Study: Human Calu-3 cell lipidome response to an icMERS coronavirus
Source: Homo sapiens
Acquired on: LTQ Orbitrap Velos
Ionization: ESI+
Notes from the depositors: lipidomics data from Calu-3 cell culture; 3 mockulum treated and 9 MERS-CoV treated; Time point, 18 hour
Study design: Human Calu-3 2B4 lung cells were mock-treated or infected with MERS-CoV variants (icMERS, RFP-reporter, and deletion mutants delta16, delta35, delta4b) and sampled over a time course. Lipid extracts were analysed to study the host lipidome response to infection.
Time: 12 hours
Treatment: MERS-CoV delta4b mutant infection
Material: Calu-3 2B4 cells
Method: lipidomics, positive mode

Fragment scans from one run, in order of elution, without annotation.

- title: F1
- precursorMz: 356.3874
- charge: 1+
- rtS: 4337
Mz=338.388 | intensity=100 / Mz=339.395 | intensity=13

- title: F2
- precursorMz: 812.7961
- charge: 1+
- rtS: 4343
Mz=109.099 | intensity=7 / Mz=122.990 | intensity=6 / Mz=158.939 | intensity=6 / Mz=184.073 | intensity=100 / Mz=227.279 | intensity=8 /
Mz=228.142 | intensity=7 / Mz=235.950 | intensity=8 / Mz=261.945 | intensity=6 / Mz=327.738 | intensity=6 / Mz=369.065 | intensity=6 /
Mz=485.242 | intensity=6 / Mz=622.273 | intensity=7 / Mz=626.678 | intensity=6 / Mz=640.487 | intensity=6

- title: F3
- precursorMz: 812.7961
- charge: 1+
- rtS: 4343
Mz=184.024 | intensity=10 / Mz=537.664 | intensity=25 / Mz=538.667 | intensity=100 / Mz=539.677 | intensity=89 / Mz=552.564 | intensity=10 /
Mz=553.565 | intensity=5 / Mz=566.718 | intensity=13 / Mz=567.655 | intensity=13 / Mz=627.669 | intensity=8 / Mz=686.720 | intensity=4 /
Mz=755.057 | intensity=7 / Mz=793.840 | intensity=18 / Mz=794.947 | intensity=27 / Mz=795.838 | intensity=28

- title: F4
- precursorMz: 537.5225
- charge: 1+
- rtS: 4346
Mz=99.081 | intensity=11 / Mz=113.090 | intensity=9 / Mz=123.098 | intensity=8 / Mz=127.140 | intensity=20 / Mz=137.180 | intensity=8 /
Mz=141.043 | intensity=22 / Mz=155.098 | intensity=29 / Mz=169.128 | intensity=24 / Mz=183.217 | intensity=12 / Mz=225.247 | intensity=44 /
Mz=263.303 | intensity=35 / Mz=281.271 | intensity=100 / Mz=291.344 | intensity=10 / Mz=297.344 | intensity=37

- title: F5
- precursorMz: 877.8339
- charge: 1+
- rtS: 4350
Mz=576.669 | intensity=8 / Mz=577.652 | intensity=51 / Mz=578.632 | intensity=100 / Mz=603.668 | intensity=23 / Mz=604.666 | intensity=48 /
Mz=605.671 | intensity=4 / Mz=606.732 | intensity=5 / Mz=860.832 | intensity=26

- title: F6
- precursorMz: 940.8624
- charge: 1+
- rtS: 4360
Mz=109.100 | intensity=40 / Mz=228.055 | intensity=35 / Mz=255.800 | intensity=37 / Mz=607.563 | intensity=43 / Mz=635.584 | intensity=56 /
Mz=655.556 | intensity=74 / Mz=656.566 | intensity=53 / Mz=657.570 | intensity=100

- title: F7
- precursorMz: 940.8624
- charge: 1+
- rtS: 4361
Mz=563.647 | intensity=6 / Mz=591.689 | intensity=33 / Mz=593.762 | intensity=12 / Mz=594.734 | intensity=37 / Mz=595.715 | intensity=31 /
Mz=639.710 | intensity=5 / Mz=641.661 | intensity=13 / Mz=653.705 | intensity=6 / Mz=654.698 | intensity=7 / Mz=655.690 | intensity=11 /
Mz=657.791 | intensity=5 / Mz=667.741 | intensity=6 / Mz=683.737 | intensity=6 / Mz=923.927 | intensity=100

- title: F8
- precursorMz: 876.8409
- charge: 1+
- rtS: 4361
Mz=575.625 | intensity=6 / Mz=577.597 | intensity=100 / Mz=603.606 | intensity=48 / Mz=605.634 | intensity=5 / Mz=859.879 | intensity=16

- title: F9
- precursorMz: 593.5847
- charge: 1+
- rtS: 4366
Mz=113.048 | intensity=11 / Mz=169.185 | intensity=23 / Mz=197.237 | intensity=21 / Mz=239.278 | intensity=15 / Mz=253.213 | intensity=18 /
Mz=267.297 | intensity=17 / Mz=281.322 | intensity=22 / Mz=291.332 | intensity=14 / Mz=309.326 | intensity=100 / Mz=325.305 | intensity=29 /
Mz=337.384 | intensity=32 / Mz=575.524 | intensity=63 / Mz=576.719 | intensity=39 / Mz=585.030 | intensity=23

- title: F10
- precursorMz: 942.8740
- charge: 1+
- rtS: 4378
Mz=589.737 | intensity=6 / Mz=593.623 | intensity=10 / Mz=594.669 | intensity=32 / Mz=595.646 | intensity=28 / Mz=620.756 | intensity=4 /
Mz=621.676 | intensity=3 / Mz=640.657 | intensity=8 / Mz=641.613 | intensity=7 / Mz=643.769 | intensity=9 / Mz=657.682 | intensity=3 /
Mz=668.729 | intensity=5 / Mz=669.678 | intensity=8 / Mz=925.272 | intensity=12 / Mz=925.923 | intensity=100

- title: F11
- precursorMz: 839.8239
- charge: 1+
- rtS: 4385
Mz=184.080 | intensity=16 / Mz=451.927 | intensity=8 / Mz=553.564 | intensity=7 / Mz=566.732 | intensity=15 / Mz=567.681 | intensity=21 /
Mz=722.465 | intensity=6 / Mz=763.019 | intensity=12 / Mz=769.888 | intensity=7 / Mz=780.850 | intensity=16 / Mz=783.144 | intensity=9 /
Mz=784.110 | intensity=9 / Mz=805.038 | intensity=6 / Mz=822.941 | intensity=100 / Mz=823.999 | intensity=11

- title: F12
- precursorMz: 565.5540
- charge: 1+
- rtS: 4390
Mz=113.038 | intensity=14 / Mz=141.055 | intensity=12 / Mz=155.117 | intensity=14 / Mz=169.214 | intensity=8 / Mz=239.289 | intensity=9 /
Mz=281.289 | intensity=18 / Mz=291.315 | intensity=17 / Mz=300.335 | intensity=17 / Mz=309.320 | intensity=33 / Mz=310.342 | intensity=30 /
Mz=329.257 | intensity=18 / Mz=356.425 | intensity=100 / Mz=394.479 | intensity=9 / Mz=548.726 | intensity=21

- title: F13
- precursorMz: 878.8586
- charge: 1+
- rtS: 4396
Mz=551.573 | intensity=5 / Mz=552.568 | intensity=7 / Mz=577.577 | intensity=43 / Mz=578.609 | intensity=100 / Mz=579.654 | intensity=47 /
Mz=580.620 | intensity=72 / Mz=605.671 | intensity=42 / Mz=606.659 | intensity=88 / Mz=862.018 | intensity=5 / Mz=862.896 | intensity=18

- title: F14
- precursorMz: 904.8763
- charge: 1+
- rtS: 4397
Mz=577.592 | intensity=23 / Mz=603.598 | intensity=47 / Mz=604.678 | intensity=4 / Mz=605.629 | intensity=100 / Mz=619.730 | intensity=4 /
Mz=631.667 | intensity=25 / Mz=633.808 | intensity=4 / Mz=887.854 | intensity=24

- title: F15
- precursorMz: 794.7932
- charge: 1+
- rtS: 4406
Mz=325.343 | intensity=27 / Mz=339.345 | intensity=14 / Mz=353.368 | intensity=69 / Mz=367.397 | intensity=21 / Mz=381.392 | intensity=57 /
Mz=395.424 | intensity=21 / Mz=409.455 | intensity=43 / Mz=423.472 | intensity=52 / Mz=437.487 | intensity=28 / Mz=451.512 | intensity=78 /
Mz=465.542 | intensity=30 / Mz=479.541 | intensity=100 / Mz=493.560 | intensity=19 / Mz=507.562 | intensity=43

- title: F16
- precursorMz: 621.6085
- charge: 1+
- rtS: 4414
Mz=183.111 | intensity=19 / Mz=197.111 | intensity=22 / Mz=281.292 | intensity=21 / Mz=282.337 | intensity=23 / Mz=337.367 | intensity=20 /
Mz=338.385 | intensity=25 / Mz=345.349 | intensity=34 / Mz=346.378 | intensity=41 / Mz=347.384 | intensity=25 / Mz=363.389 | intensity=48 /
Mz=364.343 | intensity=100 / Mz=365.402 | intensity=38 / Mz=391.446 | intensity=25 / Mz=392.469 | intensity=38

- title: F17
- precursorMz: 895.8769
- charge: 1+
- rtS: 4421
Mz=549.975 | intensity=7 / Mz=565.660 | intensity=24 / Mz=593.785 | intensity=13 / Mz=594.743 | intensity=13 / Mz=596.766 | intensity=7 /
Mz=620.838 | intensity=12 / Mz=621.774 | intensity=19 / Mz=622.754 | intensity=19 / Mz=624.989 | intensity=10 / Mz=671.876 | intensity=7 /
Mz=811.942 | intensity=8 / Mz=877.050 | intensity=8 / Mz=878.087 | intensity=100 / Mz=879.040 | intensity=17

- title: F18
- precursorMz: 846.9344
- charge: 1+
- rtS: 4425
Mz=534.598 | intensity=5 / Mz=535.601 | intensity=2 / Mz=562.629 | intensity=1 / Mz=576.645 | intensity=1 / Mz=590.660 | intensity=9 /
Mz=591.663 | intensity=4 / Mz=592.666 | intensity=1 / Mz=594.655 | intensity=1 / Mz=828.928 | intensity=4 / Mz=829.930 | intensity=2 /
Mz=830.934 | intensity=1 / Mz=846.936 | intensity=100

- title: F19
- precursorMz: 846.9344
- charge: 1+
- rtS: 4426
Mz=534.807 | intensity=27 / Mz=562.845 | intensity=4 / Mz=590.888 | intensity=55 / Mz=591.892 | intensity=5 / Mz=829.136 | intensity=100 /
Mz=830.160 | intensity=21

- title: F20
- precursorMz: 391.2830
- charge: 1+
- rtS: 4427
Mz=71.035 | intensity=14 / Mz=113.048 | intensity=31 / Mz=148.989 | intensity=100 / Mz=166.944 | intensity=25 / Mz=261.002 | intensity=13 /
Mz=279.183 | intensity=99 / Mz=373.356 | intensity=12 / Mz=374.363 | intensity=4

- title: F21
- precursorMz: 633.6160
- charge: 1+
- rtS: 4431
Mz=149.098 | intensity=13 / Mz=155.111 | intensity=9 / Mz=165.136 | intensity=9 / Mz=197.180 | intensity=13 / Mz=265.317 | intensity=18 /
Mz=275.311 | intensity=10 / Mz=295.335 | intensity=13 / Mz=307.279 | intensity=9 / Mz=321.344 | intensity=12 / Mz=351.399 | intensity=9 /
Mz=363.411 | intensity=15 / Mz=377.373 | intensity=100 / Mz=391.411 | intensity=20 / Mz=615.601 | intensity=35

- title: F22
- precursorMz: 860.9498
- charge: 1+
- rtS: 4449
Mz=184.073 | intensity=73 / Mz=185.076 | intensity=16 / Mz=186.077 | intensity=6 / Mz=370.366 | intensity=3 / Mz=548.612 | intensity=3 /
Mz=842.942 | intensity=2 / Mz=860.950 | intensity=100

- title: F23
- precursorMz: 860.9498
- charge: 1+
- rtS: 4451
Mz=184.100 | intensity=6 / Mz=211.133 | intensity=5 / Mz=576.810 | intensity=5 / Mz=594.818 | intensity=3 / Mz=604.578 | intensity=4 /
Mz=842.167 | intensity=11 / Mz=843.313 | intensity=51 / Mz=844.000 | intensity=100

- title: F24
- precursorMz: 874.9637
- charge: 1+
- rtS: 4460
Mz=296.331 | intensity=3 / Mz=324.363 | intensity=2 / Mz=352.394 | intensity=4 / Mz=562.628 | intensity=25 / Mz=563.632 | intensity=8 /
Mz=566.623 | intensity=3 / Mz=590.659 | intensity=15 / Mz=591.663 | intensity=5 / Mz=618.691 | intensity=16 / Mz=619.694 | intensity=6 /
Mz=646.723 | intensity=5 / Mz=856.957 | intensity=17 / Mz=857.961 | intensity=9 / Mz=874.968 | intensity=100

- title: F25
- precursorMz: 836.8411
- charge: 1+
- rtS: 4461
Mz=151.167 | intensity=5 / Mz=165.839 | intensity=6 / Mz=184.073 | intensity=100 / Mz=193.228 | intensity=5 / Mz=251.899 | intensity=6 /
Mz=299.340 | intensity=7 / Mz=451.468 | intensity=6 / Mz=532.918 | intensity=8 / Mz=563.511 | intensity=9 / Mz=573.258 | intensity=5 /
Mz=581.408 | intensity=6 / Mz=605.234 | intensity=6 / Mz=629.063 | intensity=6

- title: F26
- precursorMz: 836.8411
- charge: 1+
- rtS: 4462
Mz=339.293 | intensity=27 / Mz=353.415 | intensity=11 / Mz=367.313 | intensity=48 / Mz=395.436 | intensity=28 / Mz=423.442 | intensity=35 /
Mz=451.544 | intensity=44 / Mz=465.501 | intensity=7 / Mz=479.518 | intensity=79 / Mz=493.597 | intensity=23 / Mz=507.529 | intensity=100 /
Mz=521.602 | intensity=20 / Mz=535.559 | intensity=46 / Mz=549.512 | intensity=7 / Mz=563.628 | intensity=25

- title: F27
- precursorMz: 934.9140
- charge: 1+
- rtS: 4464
Mz=108.973 | intensity=13 / Mz=184.074 | intensity=39 / Mz=201.127 | intensity=100 / Mz=202.130 | intensity=27 / Mz=316.959 | intensity=14 /
Mz=320.152 | intensity=13 / Mz=359.691 | intensity=13 / Mz=363.652 | intensity=13 / Mz=578.520 | intensity=15 / Mz=606.550 | intensity=23 /
Mz=633.589 | intensity=14 / Mz=634.595 | intensity=20 / Mz=662.602 | intensity=18 / Mz=874.902 | intensity=13

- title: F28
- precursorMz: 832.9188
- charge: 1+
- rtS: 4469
Mz=183.988 | intensity=100 / Mz=185.084 | intensity=11 / Mz=355.189 | intensity=5 / Mz=479.581 | intensity=5 / Mz=521.015 | intensity=5 /
Mz=537.632 | intensity=5 / Mz=561.660 | intensity=7 / Mz=689.816 | intensity=6 / Mz=759.467 | intensity=4 / Mz=773.761 | intensity=16 /
Mz=774.766 | intensity=5 / Mz=804.638 | intensity=5 / Mz=814.933 | intensity=57 / Mz=815.951 | intensity=90

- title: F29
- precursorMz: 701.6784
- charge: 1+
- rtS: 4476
Mz=163.134 | intensity=8 / Mz=219.201 | intensity=10 / Mz=233.260 | intensity=7 / Mz=261.216 | intensity=7 / Mz=275.322 | intensity=7 /
Mz=307.333 | intensity=7 / Mz=349.395 | intensity=7 / Mz=363.374 | intensity=9 / Mz=373.416 | intensity=38 / Mz=391.392 | intensity=100 /
Mz=419.440 | intensity=94 / Mz=665.627 | intensity=7 / Mz=683.678 | intensity=29 / Mz=684.682 | intensity=9

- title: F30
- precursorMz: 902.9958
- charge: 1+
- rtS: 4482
Mz=575.619 | intensity=3 / Mz=590.833 | intensity=5 / Mz=591.816 | intensity=3 / Mz=601.596 | intensity=5 / Mz=603.624 | intensity=56 /
Mz=665.907 | intensity=3 / Mz=666.951 | intensity=6 / Mz=884.049 | intensity=9 / Mz=885.156 | intensity=33 / Mz=886.004 | intensity=100
